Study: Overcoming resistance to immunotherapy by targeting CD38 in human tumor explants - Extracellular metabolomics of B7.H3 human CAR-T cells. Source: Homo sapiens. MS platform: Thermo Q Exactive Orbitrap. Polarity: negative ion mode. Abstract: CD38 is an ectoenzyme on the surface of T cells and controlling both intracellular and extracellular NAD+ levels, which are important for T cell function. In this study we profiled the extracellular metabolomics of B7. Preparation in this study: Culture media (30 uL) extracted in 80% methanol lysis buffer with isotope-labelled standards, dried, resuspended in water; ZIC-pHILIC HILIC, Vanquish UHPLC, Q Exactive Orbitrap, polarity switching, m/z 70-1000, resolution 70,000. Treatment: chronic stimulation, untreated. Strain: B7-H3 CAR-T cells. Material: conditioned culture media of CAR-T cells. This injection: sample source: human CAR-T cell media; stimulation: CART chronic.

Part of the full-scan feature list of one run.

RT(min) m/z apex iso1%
9.04 431.066 4.6e5 -
9.04 88.274 4.5e5 -
9.04 217.083 3.4e5 -
9.06 83.014 2.0e6 -
9.06 165.049 1.4e6 18
9.06 526.126 1.1e6 -
9.06 227.115 1.0e6 -
9.06 176.071 9.4e5 -
9.06 112.040 8.3e5 -
9.06 268.103 6.2e5 -
9.06 194.045 6.0e5 -
9.06 191.037 5.5e5 -
9.06 168.048 4.9e5 -
9.06 160.061 4.3e5 -
9.06 126.027 3.4e5 -
9.06 158.046 3.3e5 -
9.06 211.082 3.3e5 -
9.08 311.037 2.2e6 -
9.08 540.141 1.9e6 -
9.08 105.019 1.8e6 -
9.08 449.077 1.6e6 -
9.08 144.038 1.0e6 -
9.08 371.099 6.8e5 -
9.08 264.072 5.5e5 -
9.08 425.075 4.8e5 -
9.08 102.019 3.8e5 -
9.08 136.040 3.1e5 -
9.10 249.025 1.1e6 -
9.10 293.051 8.7e5 -
9.10 141.019 8.3e5 -
9.10 132.038 7.2e5 -
9.10 457.063 6.9e5 -
9.10 381.084 6.4e5 -
9.10 479.084 4.9e5 -
9.10 448.081 4.5e5 -
9.10 128.972 3.6e5 -
9.12 317.024 1.1e6 -
9.12 425.063 8.8e5 -
9.12 148.991 8.7e5 -
9.12 243.050 5.2e5 -
9.12 463.092 4.9e5 -
9.12 269.047 4.2e5 -
9.12 299.098 4.1e5 -
9.12 233.043 4.1e5 -
9.12 155.035 4.0e5 -
9.12 193.035 3.6e5 -
9.12 313.033 3.1e5 -
9.12 164.083 2.7e5 -
9.14 330.051 2.1e6 -
9.14 293.009 2.0e6 -
9.14 141.017 1.2e6 -
9.14 115.040 1.0e6 -
9.14 177.040 5.3e5 -
9.14 141.004 4.1e5 -
9.14 225.061 4.1e5 -
9.14 208.934 3.9e5 -
9.14 351.092 3.9e5 -
9.14 215.055 3.8e5 -
9.14 180.991 3.6e5 -
9.14 277.032 3.4e5 -
9.14 121.050 3.1e5 -
9.14 239.077 2.8e5 -
9.14 157.050 2.2e5 -
9.14 249.061 2.1e5 -
9.16 97.029 1.6e6 -
9.16 73.029 1.5e6 -
9.16 205.052 1.4e6 -
9.16 335.061 1.3e6 -
9.16 153.016 9.8e5 -
9.16 287.057 8.1e5 -
9.16 492.103 7.6e5 -
9.16 435.078 7.4e5 -
9.16 282.065 6.5e5 -
9.16 409.025 6.3e5 -
9.16 494.103 6.0e5 -
9.16 385.116 6.0e5 -
9.16 127.040 5.9e5 -
9.16 239.022 4.4e5 -
9.16 207.050 4.3e5 -
9.16 223.045 4.1e5 -
9.16 377.072 4.0e5 -
9.16 113.020 3.6e5 -
9.16 411.095 3.6e5 -
9.16 206.030 3.4e5 -
9.16 276.072 3.0e5 -
9.16 263.040 2.9e5 -
9.16 394.103 2.8e5 -
9.16 115.076 2.8e5 -
9.16 176.038 2.7e5 -
9.16 278.981 2.5e5 -
9.16 320.044 2.4e5 -
9.16 285.025 2.2e5 -
9.18 395.099 8.8e5 -
9.18 455.084 5.9e5 -
9.18 123.009 5.6e5 -
9.18 391.069 5.3e5 -
9.18 167.035 3.6e5 -
9.18 423.094 3.3e5 -
9.20 546.171 2.4e6 -
9.20 151.984 9.9e5 -
9.20 166.054 9.2e5 -
9.20 453.105 5.8e5 -
9.20 416.178 3.8e5 -
9.20 559.133 3.7e5 -
9.20 109.029 2.9e5 -
9.20 405.081 2.7e5 -
9.20 170.046 2.2e5 -
9.20 351.057 2.1e5 -
9.20 170.996 2.1e5 -
9.21 245.030 1.9e6 -
9.21 445.082 1.5e6 16
9.21 239.064 1.2e6 -
9.21 321.079 8.9e5 -
9.21 227.064 8.5e5 -
9.21 351.110 4.8e5 -
9.21 471.078 4.6e5 -
9.21 155.994 4.5e5 -
9.21 425.110 4.4e5 -
9.21 145.050 4.2e5 -
9.21 449.110 3.8e5 -
9.21 553.160 3.7e5 -
9.21 501.126 3.5e5 -
9.21 360.010 3.4e5 -
9.21 139.040 3.0e5 -
9.21 377.088 2.8e5 -
9.21 461.074 2.7e5 -
9.21 549.055 2.7e5 -
9.21 126.019 2.7e5 -
9.21 427.126 2.4e5 -
9.23 554.158 2.4e6 -
9.23 203.020 2.0e6 -
9.23 323.079 2.0e6 14
9.23 361.007 1.6e6 -
9.23 91.040 1.3e6 -
9.23 378.085 1.1e6 -
9.23 371.083 9.4e5 -
9.23 322.082 8.2e5 -
9.23 227.103 7.5e5 -
9.23 205.017 6.7e5 -
9.23 86.024 5.3e5 -
9.23 281.027 5.0e5 -
9.23 335.095 4.3e5 -
9.23 703.210 3.9e5 -
9.23 352.077 3.9e5 -
9.23 509.112 3.7e5 -
9.23 511.110 3.7e5 -
9.23 242.051 3.6e5 -
9.23 433.079 3.3e5 -
9.23 444.086 3.3e5 -
9.23 406.080 3.2e5 -
9.23 403.102 3.0e5 -
9.25 535.155 1.1e6 -
9.25 145.079 6.2e5 -
9.25 110.024 5.8e5 -
9.25 332.114 5.6e5 -
9.25 371.071 5.3e5 -
9.25 361.058 4.1e5 -
9.25 103.999 3.8e5 -
9.25 497.137 3.5e5 -
9.25 313.099 3.2e5 -
9.25 397.079 2.6e5 -
9.25 417.051 2.3e5 -
9.25 187.072 2.3e5 -
9.27 333.110 2.4e6 -
9.27 320.067 2.1e6 -
9.27 333.063 1.1e6 -
9.27 495.163 1.0e6 -
9.27 175.061 9.1e5 -
9.27 96.977 7.6e5 -
9.27 349.077 7.1e5 -
9.27 145.042 6.7e5 -
9.27 362.090 5.7e5 -
9.27 181.038 4.7e5 -
9.27 395.083 4.6e5 -
9.27 448.125 3.9e5 -
9.27 356.149 3.2e5 -
9.27 315.100 3.1e5 -
9.27 539.122 2.9e5 -
9.27 162.056 2.9e5 -
9.27 365.135 2.9e5 -
9.27 332.067 2.6e5 -
9.27 481.099 2.6e5 -
9.27 233.030 2.5e5 -
9.27 393.101 2.4e5 -
9.27 303.035 2.3e5 -
9.27 185.041 2.0e5 -
9.29 382.103 2.2e6 -
9.29 481.163 2.0e6 24
9.29 101.072 8.5e5 -
9.29 449.122 7.8e5 -
9.29 300.120 7.2e5 -
9.29 459.169 7.0e5 39
9.29 183.017 6.8e5 -
9.29 507.127 5.2e5 -
9.29 567.118 3.6e5 -
9.29 481.147 3.1e5 -
9.29 309.108 2.6e5 -
9.29 130.039 2.2e5 -
9.29 365.089 2.1e5 -
9.31 165.019 1.2e6 -
